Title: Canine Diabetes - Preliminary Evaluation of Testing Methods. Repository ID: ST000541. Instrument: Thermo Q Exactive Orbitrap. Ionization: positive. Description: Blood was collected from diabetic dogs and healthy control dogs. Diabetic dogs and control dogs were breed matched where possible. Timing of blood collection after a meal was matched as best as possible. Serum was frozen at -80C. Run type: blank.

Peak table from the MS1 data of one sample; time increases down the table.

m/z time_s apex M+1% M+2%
241.2156 765 6.3e4 - -
256.2626 765 7.3e4 - -
225.1480 765 1.0e5 - -
228.6116 765 9.8e4 - -
520.3389 765 2.0e5 34 -
286.3099 765 7.5e4 - -
392.1354 765 7.1e4 - -
432.2364 766 9.7e4 - -
433.1621 766 9.5e4 - -
496.3392 766 9.5e4 32 -
83.5168 766 8.9e4 - -
197.1531 766 1.9e5 - -
437.1923 766 2.3e5 34 -
120.0555 766 2.0e5 - -
415.2110 766 1.3e5 40 -
133.0757 766 9.3e4 - -
219.1374 766 1.2e5 33 -
228.1238 766 1.0e5 - -
446.2532 766 7.9e4 - -
299.2571 767 2.4e5 20 -
281.2466 767 2.0e5 20 -
460.2685 767 7.1e4 - -
218.0497 767 6.1e4 - -
153.1272 767 6.0e4 - -
219.1738 767 1.3e5 - -
92.5031 767 1.3e5 - -
197.5364 767 1.6e5 30 -
528.4097 767 6.6e4 - -
91.0084 768 1.8e5 - -
82.0221 768 2.3e5 - -
90.0085 769 8.9e4 - -
70.0125 769 2.4e5 - -
183.1740 769 1.2e5 - -
70.9910 769 1.1e5 - -
143.1063 769 1.0e5 - -
484.3836 769 1.0e5 33 -
112.0503 770 8.0e4 - -
92.0062 770 6.0e4 - -
99.0138 770 1.5e5 - -
70.0125 771 2.1e5 - -
214.2523 771 1.2e5 - -
249.1818 771 1.0e5 - -
92.5224 771 1.1e5 - -
227.2000 771 2.0e5 - -
88.5089 771 8.7e4 - -
84.0576 771 6.0e4 - -
99.0137 772 1.5e5 - -
338.2894 772 8.0e4 - -
77.9985 772 1.1e5 - -
92.5031 772 1.6e5 - -
227.1636 772 6.9e4 - -
91.0243 772 7.0e4 - -
227.1273 773 6.2e4 - -
572.4361 773 7.3e4 20 -
294.2631 773 2.5e5 20 -
251.1636 773 2.3e5 16 -
70.0125 774 2.4e5 - -
91.0084 774 2.2e5 - -
299.2186 774 1.8e5 22 -
90.0085 774 1.0e5 - -
258.2786 774 7.2e4 - -
277.2367 774 2.0e5 17 -
167.1065 774 6.8e4 - -
424.2708 774 6.4e4 - -
528.4099 775 1.4e5 31 -
110.9896 775 1.9e5 - -
84.0576 775 6.2e4 - -
92.5032 776 1.7e5 - -
111.9870 776 7.1e4 - -
102.0647 776 6.0e4 - -
286.3100 776 6.6e4 - -
111.0515 776 1.8e5 - -
248.6373 776 6.0e4 - -
265.1791 777 1.1e5 - -
414.2141 777 8.5e4 - -
339.2498 777 2.7e5 21 -
263.2361 777 9.6e4 15 -
522.3545 777 9.2e4 - -
84.0576 777 7.5e4 - -
167.1429 777 7.1e4 - -
226.6252 777 6.4e4 - -
255.1924 777 3.5e5 12 -
185.1532 777 2.9e5 13 -
233.2105 777 2.6e5 18 -
229.1213 777 2.1e5 40 -
92.5031 777 1.7e5 - -
227.1236 777 1.5e5 - -
92.0063 777 7.6e4 - -
198.6242 777 6.7e4 - -
485.3874 777 6.0e4 - -
250.2370 778 7.2e4 - -
111.9863 778 7.0e4 - -
484.3836 778 2.2e5 - -
357.2603 778 1.0e5 - -
91.0084 778 2.1e5 - -
110.9894 778 1.9e5 - -
99.0138 778 1.7e5 - -
102.0062 778 1.1e5 - -
353.3085 778 6.2e4 - -
70.9910 778 1.3e5 - -
